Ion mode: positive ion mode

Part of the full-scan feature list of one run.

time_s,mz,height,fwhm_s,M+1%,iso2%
331,671.201,5.7e1,3,-,-
331,110.017,1.4e1,4,-,-
332,771.212,5.8e1,4,46,-
332,711.189,2.7e1,3,-,-
332,681.223,2.9e1,4,-,-
332,115.967,1.3e1,3,-,-
333,341.138,2.0e1,6,-,-
333,799.189,1.1e1,3,-,-
334,317.250,6.1e1,4,-,-
334,835.262,5.5e1,5,-,-
334,426.197,1.9e1,3,-,-
335,595.296,3.1e1,4,-,-
335,666.215,2.9e1,3,-,-
335,793.203,2.2e1,2,-,-
336,497.202,4.2e1,4,-,-
336,211.099,1.3e1,5,-,-
336,817.231,1.1e1,8,-,-
337,401.157,4.3e1,4,-,-
337,112.014,1.9e1,4,-,-
337,171.993,1.4e1,7,-,-
337,796.310,2.1e1,4,-,-
337,677.197,1.0e1,3,-,-
338,117.935,9.0e0,4,-,-
339,454.264,3.1e1,4,-,-
339,743.250,1.9e1,4,-,-
339,158.001,1.8e1,7,-,-
339,766.303,4.8e1,4,-,-
339,177.056,1.6e1,5,-,-
340,141.965,3.6e1,3,-,-
340,563.286,2.8e1,5,-,-
340,156.968,1.2e1,4,-,-
340,209.083,3.1e1,4,-,-
340,859.194,1.8e1,4,-,-
340,169.980,1.7e1,9,-,-
341,568.166,3.1e1,4,-,-
342,493.142,5.3e1,6,-,-
342,791.263,2.2e1,4,-,-
342,171.998,1.2e1,8,-,-
342,768.305,3.5e1,4,-,-
342,671.200,3.1e1,4,-,-
342,890.596,1.7e1,5,-,-
342,403.153,1.6e1,11,-,-
343,423.181,5.3e1,4,-,-
343,341.138,1.2e1,5,-,-
343,110.015,1.8e1,10,-,-
343,609.273,9.9e0,4,-,-
344,100.508,1.1e1,13,-,-
344,890.315,1.5e1,6,-,-
345,511.181,2.3e1,3,-,-
345,917.481,2.0e1,4,-,-
346,159.967,1.0e1,5,-,-
347,565.147,1.4e1,5,-,-
347,271.192,3.5e1,3,-,-
349,112.019,2.6e1,12,-,-
350,219.106,6.4e1,4,-,-
350,141.963,3.8e1,7,-,-
350,171.995,1.2e1,7,-,-
351,111.983,2.4e1,6,-,-
351,113.965,6.0e1,87,-,-
351,114.970,1.3e1,4,-,-
352,110.019,2.2e1,7,-,-
352,154.990,1.8e1,4,-,-
353,775.215,5.7e1,3,-,-
353,233.988,4.3e1,3,-,-
354,439.174,2.3e1,5,-,-
354,301.035,1.4e1,3,-,-
355,831.228,4.4e1,3,-,-
355,689.211,5.8e1,6,-,-
356,358.145,6.0e1,4,-,-
356,1136.823,1.1e1,4,-,-
358,186.959,4.7e1,17,-,-
358,565.156,1.2e1,4,-,-
358,1139.337,1.0e1,2,-,-
358,745.208,5.1e1,3,-,-
358,687.187,3.1e1,5,-,-
358,452.244,1.3e1,9,-,-
359,742.202,1.8e1,5,-,-
359,115.968,1.6e1,6,-,-
360,169.977,2.0e1,5,-,-
360,806.229,1.7e1,3,-,-
361,422.233,4.5e1,5,-,-
361,799.224,1.4e1,4,-,-
361,100.508,1.3e1,8,-,-
362,159.962,1.6e1,14,-,-
362,353.093,3.9e1,5,-,-
362,599.143,3.7e1,3,-,-
362,719.228,1.5e1,7,-,-
362,997.325,1.5e1,2,-,-
363,701.211,2.7e1,4,-,-
363,171.993,1.9e1,4,-,-
365,128.954,5.2e1,63,-,-
366,671.206,4.1e1,5,-,-
366,141.960,3.9e1,14,-,-
366,570.332,2.6e1,5,-,-
366,528.163,1.8e1,3,-,-
367,393.083,2.8e1,4,-,-
367,528.305,2.3e1,4,-,-
367,207.065,2.5e1,4,-,-
367,817.227,1.8e1,7,-,-
367,477.146,9.1e0,4,-,-
368,331.082,3.1e1,2,-,-
368,159.964,1.5e1,4,-,-
368,114.972,8.1e0,5,-,-
369,641.167,8.1e0,4,-,-
369,818.247,1.4e1,5,-,-
369,171.996,1.4e1,3,-,-
370,570.345,3.5e1,6,-,-
370,156.967,1.3e1,4,-,-
370,797.240,1.3e1,4,-,-
370,493.127,9.1e0,6,-,-
371,799.286,1.1e1,5,-,-
371,112.956,1.1e1,3,-,-
371,111.520,1.0e1,7,-,-
373,141.963,4.2e1,12,-,-
373,643.187,3.4e1,4,-,-
373,114.967,1.0e1,7,-,-
373,102.013,8.1e0,6,-,-
373,186.957,4.9e1,13,-,-
373,342.313,4.7e1,4,-,-
373,823.332,3.7e1,4,-,-
374,570.333,1.2e1,3,-,-
375,156.971,1.2e1,5,-,-
375,112.016,2.6e1,16,-,-
376,316.168,2.3e1,2,-,-
377,111.982,1.9e1,6,-,-
377,169.979,1.5e1,7,-,-
377,180.154,1.1e1,4,-,-
378,806.339,4.9e1,3,-,-
378,161.131,4.1e1,4,-,-
378,394.246,2.7e1,4,-,-
378,408.271,2.0e1,5,-,-
378,159.966,1.9e1,6,-,-
378,763.294,1.1e1,4,-,-
378,197.155,5.2e1,4,-,-
378,215.167,2.5e1,4,-,-
378,258.232,1.0e1,6,-,-
379,431.142,5.1e1,5,-,-
379,643.364,4.3e1,4,-,-
379,643.371,3.7e1,4,-,-
380,613.160,4.8e1,5,-,-
380,683.370,2.0e1,5,-,-
380,156.969,1.3e1,6,-,-
381,475.134,4.4e1,4,-,-
381,171.998,1.4e1,4,-,-
381,128.951,4.6e1,7,-,-
382,128.954,5.4e1,13,-,-
382,442.267,4.8e1,4,-,-
382,258.894,8.1e0,6,-,-
382,478.148,4.9e1,4,-,-
382,112.962,1.6e1,4,-,-
383,100.507,1.8e1,6,-,-
383,171.993,1.3e1,6,-,-
383,537.197,8.1e0,4,-,-
384,112.015,2.6e1,6,-,-
384,255.212,5.2e1,5,-,-
384,169.981,2.1e1,7,-,-
385,115.966,2.2e1,5,-,-
385,111.986,2.2e1,5,-,-
385,195.141,2.1e1,4,-,-
385,114.974,1.6e1,3,-,-
385,678.270,1.5e1,6,-,-
386,159.119,1.7e1,5,-,-
386,130.007,9.0e0,3,-,-
387,659.358,1.2e1,4,-,-
387,333.235,1.0e1,5,-,-
387,926.267,1.6e1,4,-,-
388,158.001,1.8e1,6,-,-
388,145.930,1.6e1,7,-,-
388,405.124,4.5e1,4,-,-
388,166.089,4.4e1,4,-,-
388,321.184,3.7e1,4,-,-
388,111.518,9.4e0,7,-,-
388,919.335,8.1e0,3,-,-
389,154.992,1.7e1,5,-,-
389,115.966,1.5e1,3,-,-
390,186.962,5.4e1,30,-,-
390,182.990,1.2e1,5,-,-
390,102.012,9.1e0,4,-,-
391,145.935,1.3e1,5,-,-
391,114.966,9.8e0,6,-,-
392,158.006,2.0e1,21,-,-
392,100.506,1.1e1,6,-,-
392,130.004,9.1e0,3,-,-
392,112.017,3.3e1,17,-,-
393,115.969,1.7e1,3,-,-
394,111.521,9.0e0,7,-,-
395,141.961,4.2e1,18,-,-
395,100.511,1.6e1,13,-,-
396,567.324,4.7e1,5,-,-
396,800.288,3.4e1,6,-,-
396,271.208,3.4e1,4,-,-
397,513.300,2.2e1,4,-,-
397,169.980,2.0e1,8,-,-
398,159.970,1.5e1,7,-,-
398,112.019,2.6e1,6,-,-
399,550.317,2.6e1,4,-,-
400,140.992,8.1e0,6,-,-
400,115.964,1.9e1,19,-,-
401,184.985,1.0e1,7,-,-
401,111.521,1.4e1,4,-,-
